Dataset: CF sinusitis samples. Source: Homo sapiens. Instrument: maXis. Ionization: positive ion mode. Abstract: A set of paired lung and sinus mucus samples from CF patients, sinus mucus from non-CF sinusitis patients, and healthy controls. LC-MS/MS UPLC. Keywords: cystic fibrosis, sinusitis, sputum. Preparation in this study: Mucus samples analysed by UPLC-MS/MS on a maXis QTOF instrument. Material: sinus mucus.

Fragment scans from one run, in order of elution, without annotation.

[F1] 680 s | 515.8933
       mz   rel_int
===================
   90.977        41
  158.966        70
  203.071        35
  221.127        42
  226.954       100
  227.965        49
  381.294        34
  468.331        40
  480.861        46
  513.402        49

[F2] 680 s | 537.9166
       mz   rel_int
===================
  121.064        21
  129.990        46
  158.960        25
  200.953        72
  226.961        33
  265.964       100
  268.939        34
  336.938        34
  404.911        33
  454.485        21

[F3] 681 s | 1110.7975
       mz   rel_int
===================
  226.955       100
  265.962        28
  301.209        27
  313.142        26
  498.896        29
  566.898        50
  702.858        32
  770.872        39
  955.079        25
  962.684        26

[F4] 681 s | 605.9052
       mz   rel_int
===================
  129.989        61
  158.964        48
  197.978        44
  200.953        93
  221.157        31
  226.953       100
  265.964        50
  336.929        43
  403.097        31
  494.109        25

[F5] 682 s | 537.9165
       mz   rel_int
===================
  123.040        17
  129.988        30
  150.132        22
  158.965        16
  200.955       100
  226.950        15
  254.297        18
  265.962        63
  271.282        16
  535.485        17

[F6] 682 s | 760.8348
       mz   rel_int
===================
  158.965        29
  184.076        42
  185.073        36
  226.951       100
  265.960        29
  285.927        29
  286.958        27
  336.932        49
  352.901        27
  362.919        33

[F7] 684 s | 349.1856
       mz   rel_int
===================
  141.129        12
  142.953         7
  267.051        14
  304.135         3
  329.082         7
  349.186       100

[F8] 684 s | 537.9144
       mz   rel_int
===================
  129.989        59
  158.964        39
  200.955       100
  213.110        25
  226.954        37
  265.962        42
  266.288        24
  362.877        23
  516.869        24
  522.527        27

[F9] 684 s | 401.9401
       mz   rel_int
===================
   90.977        33
  129.987       100
  150.127        32
  151.133        36
  158.973        39
  226.945        29
  231.092        48
  253.144        41
  283.271        29
  399.294        30

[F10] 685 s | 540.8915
       mz   rel_int
===================
  129.986        22
  132.995        25
  135.003        53
  158.963        21
  174.957        20
  200.955       100
  226.954        49
  274.280        18
  282.281        19
  285.295        23

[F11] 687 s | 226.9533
       mz   rel_int
===================
   90.977       100
  142.165        50
  166.072        39
  167.073        41
  167.144        36
  182.105        43
  198.110        51
  209.119        46
  212.094        38
  213.149        38

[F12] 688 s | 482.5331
       mz   rel_int
===================
  197.987        11
  228.970        10
  254.285        25
  258.289        19
  335.193        12
  360.956        10
  436.507        12
  464.517        15
  464.553        11
  482.531       100

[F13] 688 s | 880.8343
       mz   rel_int
===================
  226.951        59
  265.965        61
  362.939        46
  373.228        46
  540.889        45
  608.884        48
  676.869       100
  743.589        47
  748.164        51
  748.866        41

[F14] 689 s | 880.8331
       mz   rel_int
===================
  217.107        61
  226.953        54
  336.936        73
  362.921        40
  404.917        53
  430.918        44
  472.916        33
  474.934        84
  540.896       100
  878.703        31

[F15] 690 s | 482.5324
       mz   rel_int
===================
  141.993        12
  164.948        13
  182.952        11
  200.944        12
  226.254        19
  226.949        13
  241.276        12
  464.527        35
  465.523        12
  482.533       100

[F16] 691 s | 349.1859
       mz   rel_int
===================
  129.990        20
  150.965         2
  175.031        14
  177.128        14
  220.024        11
  220.110        14
  230.064        16
  230.097         4
  257.064        22
  349.183       100

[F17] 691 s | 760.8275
       mz   rel_int
===================
  184.072        60
  216.931        27
  226.952       100
  227.956        27
  284.949        26
  311.928        28
  352.898        40
  354.903        26
  362.928        38
  430.909        29

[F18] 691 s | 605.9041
       mz   rel_int
===================
  129.989        37
  200.953       100
  201.961        16
  226.952        37
  265.965        61
  336.926        25
  384.859        16
  602.840        14
  603.414        36
  604.374        14

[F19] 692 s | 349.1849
       mz   rel_int
===================
  196.983        20
  197.976        13
  213.008        21
  216.924        20
  232.058         7
  244.126        18
  251.116        21
  253.075        18
  293.130        25
  349.187       100

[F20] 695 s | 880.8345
       mz   rel_int
===================
  226.953       100
  265.962        31
  336.926        63
  401.932        50
  404.927        36
  472.901        36
  474.940        37
  537.921        32
  540.885        48
  699.852        31

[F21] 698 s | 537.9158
       mz   rel_int
===================
  129.987       100
  144.935        36
  158.966        71
  197.977        48
  200.953        91
  226.956        40
  249.155        27
  254.292        33
  265.963        45
  266.971        27

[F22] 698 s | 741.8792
       mz   rel_int
===================
  226.952       100
  265.964        41
  336.929        43
  349.164        56
  401.940        76
  404.912        79
  430.912        57
  469.927        51
  472.906        46
  608.892        52

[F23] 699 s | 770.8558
       mz   rel_int
===================
  158.968        20
  184.075        12
  226.953       100
  228.953         9
  270.984        16
  294.940        45
  312.959         9
  362.929        62
  363.932        13
  430.917        42

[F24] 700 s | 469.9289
       mz   rel_int
===================
  116.056        16
  129.989       100
  158.966        14
  189.050        17
  200.956        27
  225.143        13
  265.959        15
  335.219        15
  343.184        16
  352.870        16

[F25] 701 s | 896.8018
       mz   rel_int
===================
  150.132        32
  158.966        47
  200.955        66
  226.951       100
  243.945        34
  249.151        45
  352.903        39
  401.939        43
  420.886        58
  430.920        86

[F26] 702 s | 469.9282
       mz   rel_int
===================
  129.988       100
  132.984        19
  138.128        20
  140.961        19
  142.996        19
  153.985        19
  197.972        21
  199.983        19
  200.956        20
  467.569        21

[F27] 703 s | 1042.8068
       mz   rel_int
===================
  187.096        29
  226.956        54
  362.940        28
  430.917        63
  432.930        40
  498.898        37
  566.892       100
  702.865        62
  770.858        32
  838.837        41

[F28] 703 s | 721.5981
       mz   rel_int
===================
  158.964        24
  226.951       100
  243.939        23
  243.959        12
  244.982        14
  336.927        21
  362.924        14
  718.796        15
  719.561        12
  721.598        74

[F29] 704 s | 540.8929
       mz   rel_int
===================
   90.975        17
  129.989        23
  135.002        36
  158.965        32
  160.967        22
  197.970        14
  200.954       100
  254.288        24
  267.988        15
  455.138        15

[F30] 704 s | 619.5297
       mz   rel_int
===================
  226.951        30
  265.969        30
  270.987        18
  292.238        18
  341.297        23
  383.896        18
  434.883        18
  559.772        26
  617.438        28
  619.530       100
